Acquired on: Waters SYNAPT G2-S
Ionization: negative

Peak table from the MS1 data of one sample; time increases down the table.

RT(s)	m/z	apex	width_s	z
557	257.961	3.1e2	96	-
557	1018.290	3.0e2	50	-
557	222.926	2.7e2	44	-
557	185.895	2.6e2	218	-
557	155.895	2.6e2	273	-
557	199.024	2.4e2	76	-
557	299.076	2.4e2	14	-
557	473.135	2.3e2	84	-
557	269.041	2.3e2	55	-
557	1003.322	2.0e2	38	-
557	323.047	1.9e2	20	-
557	239.007	1.9e2	17	-
557	321.055	1.7e2	26	-
557	639.250	1.6e2	23	-
557	257.081	1.3e2	20	-
560	267.048	3.2e2	250	-
560	463.141	2.7e2	70	-
560	256.143	2.6e2	82	-
560	701.256	2.4e2	15	-
560	269.078	2.3e2	58	-
560	305.965	2.2e2	128	-
560	193.018	2.0e2	136	-
560	312.991	2.0e2	197	-
560	283.052	2.0e2	44	-
560	382.045	1.9e2	20	-
560	167.047	1.9e2	32	-
560	197.083	1.7e2	17	-
560	222.947	1.7e2	61	-
563	286.963	3.6e2	58	-
563	313.124	2.8e2	44	-
563	281.073	2.7e2	116	-
563	796.296	2.4e2	32	-
563	285.141	2.0e2	23	-
563	295.079	1.9e2	32	-
563	158.835	1.8e2	67	-
566	658.159	3.3e2	102	-
566	806.120	2.8e2	235	-
566	219.023	2.5e2	253	-
566	274.881	2.3e2	15	-
566	377.025	2.2e2	70	-
